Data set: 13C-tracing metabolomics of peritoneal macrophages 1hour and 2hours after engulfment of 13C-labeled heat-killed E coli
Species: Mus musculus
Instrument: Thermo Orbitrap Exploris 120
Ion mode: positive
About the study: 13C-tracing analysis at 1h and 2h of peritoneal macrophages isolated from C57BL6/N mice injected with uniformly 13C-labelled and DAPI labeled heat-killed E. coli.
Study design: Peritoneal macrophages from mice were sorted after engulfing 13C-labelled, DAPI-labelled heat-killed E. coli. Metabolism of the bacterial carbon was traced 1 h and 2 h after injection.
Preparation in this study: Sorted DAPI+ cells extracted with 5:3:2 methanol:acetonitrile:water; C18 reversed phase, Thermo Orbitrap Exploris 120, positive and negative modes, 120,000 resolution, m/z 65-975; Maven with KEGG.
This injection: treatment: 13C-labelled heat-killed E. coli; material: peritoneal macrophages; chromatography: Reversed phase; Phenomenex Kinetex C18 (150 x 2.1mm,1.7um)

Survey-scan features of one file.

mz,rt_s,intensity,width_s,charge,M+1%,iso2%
83.536,110,5.5e4,3,-,-,-
118.528,110,4.6e5,11,-,-,-
303.058,110,1.7e5,12,-,-,-
183.988,110,1.6e5,9,-,-,-
241.180,110,9.6e4,3,-,-,-
329.159,110,9.3e4,13,-,-,-
172.005,110,6.6e4,8,-,-,-
204.175,110,6.4e4,4,-,-,-
94.546,110,6.4e4,5,-,-,-
403.233,110,5.6e5,14,-,-,-
94.045,110,5.0e5,11,-,-,-
115.075,110,4.9e5,1,1,8,-
159.969,110,4.3e5,9,-,-,-
223.180,110,1.8e5,5,-,-,-
200.972,110,1.6e5,23,-,-,-
102.536,110,1.3e5,6,-,-,-
251.185,110,1.2e5,2,-,-,-
287.889,110,1.2e5,8,-,-,-
419.264,110,8.4e4,2,-,-,-
281.172,110,6.9e4,5,-,-,-
74.060,110,6.1e4,5,-,-,-
321.069,110,5.7e4,8,-,-,-
90.009,111,4.1e5,11,-,-,-
167.999,111,1.4e5,11,-,-,-
181.996,111,1.3e5,11,-,-,-
273.167,111,1.3e5,2,-,-,-
193.504,111,5.7e4,9,-,-,-
284.058,111,5.6e4,2,-,-,-
115.076,111,9.0e5,1,1,4,-
172.956,111,6.3e5,11,-,-,-
68.993,111,2.4e5,9,-,-,-
180.990,111,1.7e5,10,-,-,-
184.485,111,1.2e5,13,-,-,-
137.133,111,1.2e5,2,-,-,-
97.065,111,5.7e4,3,-,-,-
131.534,111,6.9e5,3,-,-,-
178.991,111,2.1e5,13,-,-,-
217.180,111,1.9e5,4,-,-,-
252.973,111,7.0e4,9,-,-,-
186.222,111,7.0e4,2,-,-,-
157.988,111,6.3e4,6,-,-,-
441.246,111,3.9e5,4,1,24,-
401.253,111,1.7e5,2,-,-,-
167.013,111,1.5e5,8,-,-,-
218.121,111,1.4e5,2,-,-,-
128.107,111,7.3e4,4,-,-,-
405.285,111,5.8e4,2,-,-,-
228.175,111,5.5e4,4,-,-,-
111.522,112,6.8e5,5,-,-,-
122.547,112,1.6e5,8,-,-,-
119.029,112,6.5e4,3,-,-,-
114.074,112,7.0e5,7,-,-,-
111.519,112,3.3e5,12,-,-,-
158.986,112,2.5e5,12,-,-,-
155.994,112,1.4e5,10,-,-,-
119.528,112,8.0e4,12,-,-,-
202.126,112,5.7e4,3,-,-,-
316.175,112,5.4e4,6,-,-,-
156.991,112,5.9e5,12,-,-,-
115.964,112,4.6e5,12,-,-,-
110.521,112,3.4e5,11,-,-,-
117.960,112,2.0e5,12,-,-,-
152.995,112,1.7e5,11,-,-,-
291.196,112,1.3e5,2,-,-,-
309.206,112,1.1e5,2,-,-,-
423.295,112,8.7e4,2,-,-,-
187.133,112,8.6e4,2,-,-,-
318.887,112,8.4e4,8,-,-,-
155.991,112,7.5e4,7,-,-,-
328.915,112,7.4e4,8,-,-,-
225.149,112,5.5e4,9,-,-,-
109.023,113,9.6e5,11,-,-,-
199.169,113,4.6e5,3,1,11,-
246.243,113,3.7e5,2,1,18,-
345.227,113,3.4e5,3,1,22,-
239.162,113,1.7e5,2,1,19,-
300.290,113,1.6e5,2,-,-,-
274.165,113,1.1e5,2,-,-,-
101.509,113,9.8e4,10,-,-,-
109.524,113,9.5e4,10,-,-,-
120.026,113,9.1e4,14,-,-,-
207.186,113,8.5e4,6,-,-,-
133.975,113,7.4e4,9,-,-,-
302.196,113,6.7e4,6,-,-,-
297.055,113,6.1e4,1,-,-,-
279.120,113,6.1e4,2,-,-,-
339.142,113,6.0e4,4,-,-,-
211.133,113,5.9e4,3,-,-,-
132.035,113,1.0e5,5,-,-,-
337.125,113,9.6e4,2,-,-,-
359.107,113,7.7e4,1,-,-,-
185.115,113,8.3e5,2,1,11,-
127.112,113,6.3e5,2,1,8,-
110.519,113,2.5e5,9,-,-,-
141.983,113,2.0e5,13,-,-,-
107.071,113,7.6e4,2,-,-,-
309.227,113,6.5e4,2,-,-,-
163.133,114,4.5e5,2,-,-,-
130.533,114,4.3e5,12,-,-,-
145.122,114,2.6e5,2,-,-,-
337.162,114,1.1e5,4,-,-,-
404.236,114,1.1e5,14,-,-,-
212.164,114,7.4e4,1,-,-,-
167.107,114,7.3e4,13,-,-,-
332.207,114,7.2e4,8,-,-,-
315.180,114,6.2e4,3,-,-,-
100.510,114,6.8e5,57,-,-,-
229.141,114,7.0e4,4,-,-,-
138.995,114,5.5e4,7,-,-,-
184.986,114,9.2e5,14,1,6,39
90.507,114,9.0e5,13,-,-,-
114.017,114,1.6e5,9,-,-,-
207.159,114,1.3e5,2,-,-,-
302.305,114,1.3e5,2,-,-,-
143.959,114,7.8e4,11,-,-,-
390.285,114,7.2e4,2,-,-,-
283.154,114,6.1e4,7,-,-,-
281.136,114,5.6e4,2,-,-,-
360.275,114,5.4e4,1,-,-,-
111.522,114,8.0e5,8,-,-,-
367.209,114,4.2e5,2,1,19,-
327.217,114,4.1e5,2,1,21,-
91.505,114,3.3e5,12,-,-,-
174.957,114,2.1e5,9,-,-,-
349.258,114,1.8e5,3,1,26,-
339.285,114,1.8e5,2,-,-,-
140.996,114,1.2e5,12,-,-,-
279.019,114,8.3e4,2,-,-,-
184.001,114,7.5e4,11,-,-,-
176.952,114,5.9e4,9,-,-,-
226.012,114,5.7e4,8,-,-,-
91.008,114,5.5e4,8,-,-,-
269.139,114,5.4e4,7,-,-,-
89.008,115,1.2e5,10,-,-,-
371.240,115,1.0e5,3,-,-,-
313.237,115,9.7e4,3,-,-,-
232.137,115,2.5e5,2,-,-,-
213.185,115,1.3e5,3,-,-,-
165.991,115,1.1e5,10,-,-,-
268.063,115,8.5e4,2,-,-,-
205.017,115,8.0e4,14,-,-,-
233.078,115,7.7e4,1,-,-,-
98.515,115,6.3e4,8,-,-,-
183.078,115,5.5e4,1,-,-,-
411.304,115,9.1e4,4,-,-,-
219.195,115,9.0e4,2,-,-,-
213.983,115,7.6e4,10,-,-,-
241.144,115,6.4e4,5,-,-,-
133.033,115,5.8e4,7,-,-,-
131.534,116,1.0e6,11,-,-,-
335.106,116,1.5e5,2,-,-,-
318.191,116,1.2e5,3,-,-,-
353.145,116,9.5e4,1,-,-,-
346.223,116,8.1e4,6,-,-,-
160.043,116,7.7e4,2,-,-,-
130.522,116,2.3e5,15,-,-,-
186.131,116,1.5e5,11,-,-,-
323.146,116,1.0e5,4,-,-,-
176.071,116,5.9e4,1,-,-,-
360.202,116,5.6e4,6,-,-,-
309.168,116,5.5e4,12,-,-,-
112.520,116,3.7e5,10,-,-,-
119.014,116,2.7e5,14,-,-,-
307.151,116,8.3e4,5,-,-,-
295.152,116,7.9e4,8,-,-,-
365.157,116,6.3e4,8,-,-,-
420.259,116,5.5e4,4,-,-,-
139.988,116,5.1e5,13,-,-,-
226.180,116,4.7e5,2,1,12,-
244.191,116,4.3e5,2,1,12,-
266.173,116,2.0e5,2,-,-,-
285.170,116,7.0e4,4,-,-,-
300.181,116,5.4e4,5,-,-,-
524.371,117,1.6e5,11,-,-,-
367.173,117,9.9e4,5,-,-,-
271.274,117,9.3e4,4,-,-,-
251.619,117,7.5e4,2,-,-,-
376.233,117,6.4e4,7,-,-,-
141.091,117,6.4e4,7,-,-,-
135.081,117,6.3e4,2,-,-,-
267.159,117,6.1e4,8,-,-,-
790.560,117,6.1e4,14,-,-,-
311.146,117,5.8e4,5,-,-,-
405.285,117,8.5e5,2,1,22,-
207.018,117,2.9e5,10,-,-,-
369.263,117,1.7e5,2,-,-,-
175.169,117,1.3e5,1,-,-,-
290.269,117,1.2e5,1,-,-,-
230.106,117,8.8e4,2,-,-,-
250.619,117,8.7e4,3,-,-,-
374.217,117,8.6e4,5,-,-,-
133.530,117,7.8e4,11,-,-,-
301.285,117,7.7e4,2,-,-,-
108.023,117,7.1e4,8,-,-,-
318.300,117,7.0e4,2,-,-,-
330.228,117,6.1e4,10,-,-,-
181.122,117,5.6e4,13,-,-,-
422.311,117,4.5e5,2,1,23,-
450.343,117,1.6e5,2,1,22,-
209.013,117,1.3e5,11,-,-,-
